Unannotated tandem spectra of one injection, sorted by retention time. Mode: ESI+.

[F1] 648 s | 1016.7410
m/z 195.985 30; 226.956 38; 227.200 100; 227.955 26; 228.201 39; 255.228 43; 314.956 26; 316.221 30; 320.864 48; 398.240 26; 430.924 31; 495.294 31; 695.121 28; 721.476 40; 722.471 29; 723.502 30; 1013.656 39; 1016.743 49

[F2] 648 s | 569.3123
m/z 158.961 17; 173.080 9; 218.070 10; 226.952 18; 228.962 10; 265.960 18; 282.319 9; 294.943 9; 301.158 10; 362.922 16; 430.914 14; 441.290 9; 495.271 8; 566.357 17; 567.287 10; 567.338 9; 567.625 12; 569.313 100

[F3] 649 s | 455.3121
m/z 114.995 6; 216.925 6; 226.250 6; 239.147 6; 254.289 7; 307.125 7; 317.114 6; 339.670 6; 380.424 6; 413.245 6; 417.309 6; 421.699 6; 436.492 7; 446.351 6; 453.201 7; 453.235 10; 453.271 6; 455.313 100

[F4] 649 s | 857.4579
m/z 149.019 6; 158.963 6; 193.194 7; 226.948 11; 424.499 7; 438.501 31; 439.507 12; 441.298 27; 442.300 8; 467.255 12; 474.310 10; 494.563 11; 495.292 13; 721.485 100; 722.486 35; 723.486 11; 724.503 8; 855.618 31

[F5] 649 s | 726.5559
m/z 159.069 8; 161.134 9; 295.189 8; 320.860 14; 336.943 8; 467.263 8; 495.295 10; 496.296 17; 496.337 8; 592.810 9; 643.436 8; 657.369 12; 685.429 9; 722.490 99; 723.488 43; 723.578 9; 724.506 16; 726.557 100

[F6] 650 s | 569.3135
m/z 158.963 24; 226.950 68; 294.941 11; 298.281 9; 311.813 8; 362.926 15; 364.935 8; 382.313 8; 430.913 25; 434.842 8; 481.094 8; 494.257 9; 500.331 15; 501.318 10; 566.338 10; 567.508 15; 567.633 16; 569.313 100

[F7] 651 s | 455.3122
m/z 119.082 6; 175.016 7; 184.888 7; 195.116 6; 209.111 6; 218.187 5; 226.949 5; 239.146 5; 254.278 6; 269.822 7; 308.874 5; 315.172 6; 317.901 5; 318.870 7; 370.866 6; 419.267 7; 424.261 5; 455.310 100

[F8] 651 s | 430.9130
m/z 149.022 19; 158.964 45; 159.976 11; 216.125 11; 226.951 100; 227.955 10; 242.185 10; 245.167 9; 263.239 11; 275.266 9; 293.164 10; 320.865 9; 320.910 10; 397.224 11; 415.248 14; 428.226 9; 429.275 9; 429.314 25

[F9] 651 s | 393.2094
m/z 226.953 6; 231.175 7; 242.922 6; 292.099 6; 311.120 6; 391.280 6; 393.208 100

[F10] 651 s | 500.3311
m/z 158.962 31; 184.889 17; 226.951 100; 294.942 16; 362.930 39; 373.230 10; 430.912 15; 431.923 12; 435.016 10; 455.318 14; 456.311 17; 457.314 13; 459.289 11; 496.573 34; 497.578 23; 497.815 10; 498.317 12; 500.333 56

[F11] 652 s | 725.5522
m/z 148.000 3; 226.956 4; 247.084 3; 250.881 3; 276.231 2; 320.824 3; 320.867 4; 362.929 3; 444.864 3; 470.329 3; 495.299 4; 496.296 3; 658.406 3; 685.445 2; 721.490 18; 722.489 16; 723.488 13; 725.552 100

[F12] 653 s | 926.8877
m/z 226.949 8; 227.199 43; 228.203 9; 270.977 3; 294.925 3; 320.853 3; 467.261 3; 486.909 3; 494.565 100; 495.568 28; 496.576 12; 508.577 7; 516.328 3; 721.480 3; 722.478 4; 731.503 4; 796.753 3; 922.022 3

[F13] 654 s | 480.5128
m/z 149.022 3; 163.149 3; 174.934 3; 228.231 8; 242.294 4; 256.265 12; 257.268 7; 284.296 5; 289.689 3; 312.122 4; 345.110 4; 413.112 3; 441.290 10; 478.251 5; 478.282 4; 478.315 15; 478.816 10; 480.514 100

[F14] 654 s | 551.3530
m/z 148.939 9; 241.272 8; 247.075 8; 264.268 24; 278.286 12; 409.181 7; 465.246 10; 481.262 25; 482.252 10; 484.230 8; 517.258 10; 517.502 8; 534.523 29; 535.526 7; 540.841 7; 548.550 9; 549.417 9; 551.355 100

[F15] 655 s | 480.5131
m/z 149.025 4; 188.103 3; 227.141 3; 228.231 14; 256.264 21; 257.261 6; 267.177 4; 338.794 4; 396.158 4; 411.236 4; 439.119 4; 441.296 7; 442.298 5; 478.166 4; 478.317 17; 478.527 5; 478.822 6; 480.516 100

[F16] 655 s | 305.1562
m/z 80.891 4; 133.986 4; 303.106 8; 303.137 11; 303.217 6; 305.157 100

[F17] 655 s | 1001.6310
m/z 158.961 15; 174.090 10; 226.952 23; 360.318 10; 362.918 11; 388.856 11; 456.838 12; 479.207 9; 508.598 10; 522.594 33; 523.600 25; 634.887 9; 864.781 9; 933.648 100; 934.650 62; 935.643 16; 936.648 11; 999.693 9

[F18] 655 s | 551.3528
m/z 156.075 11; 202.103 10; 264.268 16; 278.282 26; 296.295 14; 481.262 32; 482.261 15; 485.304 10; 519.361 10; 534.517 26; 535.528 30; 548.469 40; 548.574 12; 549.240 12; 549.353 11; 549.470 43; 549.620 10; 551.352 100

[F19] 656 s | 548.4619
m/z 127.045 13; 130.160 11; 142.940 11; 173.072 11; 235.199 9; 264.270 12; 270.284 10; 278.290 10; 322.203 11; 451.289 9; 465.263 9; 481.265 25; 482.274 10; 534.521 44; 545.368 10; 545.574 9; 546.435 12; 548.465 100

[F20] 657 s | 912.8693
m/z 226.950 19; 227.203 7; 242.931 7; 404.949 7; 430.913 9; 438.499 32; 439.499 9; 441.324 13; 494.565 100; 495.516 6; 495.567 31; 496.573 25; 522.582 6; 580.799 6; 645.473 6; 681.842 7; 731.859 6; 848.535 8

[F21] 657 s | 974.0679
m/z 226.954 28; 227.949 15; 362.923 9; 430.920 19; 447.917 14; 456.322 11; 494.563 100; 495.290 9; 495.569 69; 496.150 8; 496.572 19; 512.854 8; 702.867 11; 703.849 9; 770.863 9; 833.448 8; 835.457 13; 838.841 8

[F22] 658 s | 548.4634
m/z 156.081 6; 247.135 5; 265.955 5; 279.286 6; 298.351 6; 315.182 6; 349.007 5; 481.264 9; 481.304 6; 534.526 16; 545.370 11; 545.410 6; 545.529 10; 545.568 7; 546.366 6; 546.516 6; 546.554 5; 548.463 100

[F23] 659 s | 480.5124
m/z 127.147 1; 177.111 1; 210.116 1; 226.950 1; 228.233 1; 256.262 1; 275.169 1; 343.130 1; 433.322 1; 441.297 1; 477.277 1; 477.311 2; 477.808 1; 478.173 1; 478.233 1; 478.315 2; 478.817 1; 480.517 100

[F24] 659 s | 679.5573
m/z 133.085 2; 153.072 2; 184.887 1; 257.140 2; 263.152 1; 284.224 2; 340.173 2; 379.928 2; 460.237 1; 529.516 2; 542.068 2; 545.377 2; 613.348 3; 615.461 2; 662.456 2; 677.441 3; 677.487 3; 679.558 100

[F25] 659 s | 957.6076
m/z 147.067 9; 158.963 12; 164.925 10; 226.953 12; 294.943 9; 362.924 12; 430.904 11; 456.848 10; 480.510 16; 494.562 14; 522.591 60; 523.601 23; 524.608 11; 889.620 100; 890.626 52; 891.625 24; 892.624 12; 957.610 9

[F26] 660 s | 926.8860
m/z 171.135 8; 258.959 5; 265.962 6; 283.261 14; 284.264 9; 362.924 10; 420.881 5; 437.190 5; 438.506 9; 494.565 100; 495.568 44; 496.571 12; 497.573 5; 508.587 13; 592.817 5; 795.608 5; 922.007 6; 923.575 6

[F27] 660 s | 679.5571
m/z 184.876 2; 200.950 2; 224.190 2; 336.925 2; 355.251 2; 372.962 2; 400.432 2; 425.316 2; 429.084 2; 451.348 2; 471.344 2; 613.337 2; 613.394 2; 645.427 2; 676.780 2; 677.399 4; 677.492 4; 679.560 100

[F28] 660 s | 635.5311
m/z 149.099 2; 158.963 3; 211.094 2; 226.951 9; 265.970 2; 359.363 2; 362.925 5; 430.913 5; 490.689 2; 518.739 2; 523.460 2; 529.473 2; 569.454 11; 611.478 2; 617.423 3; 632.416 2; 633.416 4; 635.533 100

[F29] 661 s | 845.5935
m/z 226.950 1; 227.200 3; 228.204 1; 294.937 2; 438.498 1; 800.540 1; 841.642 1; 842.637 1; 843.516 1; 845.597 100

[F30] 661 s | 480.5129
m/z 102.096 4; 201.077 5; 228.228 7; 228.896 5; 256.262 19; 257.280 4; 284.288 5; 293.172 5; 343.061 4; 371.161 4; 423.095 4; 433.329 4; 435.328 4; 441.294 10; 442.293 6; 478.336 4; 478.484 4; 480.513 100

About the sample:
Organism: Cyanobacteria
Instrument: maXis
Preparation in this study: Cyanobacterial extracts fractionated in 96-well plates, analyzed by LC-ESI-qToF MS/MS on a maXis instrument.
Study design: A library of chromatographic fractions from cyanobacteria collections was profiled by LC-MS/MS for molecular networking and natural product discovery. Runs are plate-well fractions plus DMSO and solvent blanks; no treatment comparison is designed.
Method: LC-ESI-qToF MS/MS, maXis
Project: Cyanobacteria
MassIVE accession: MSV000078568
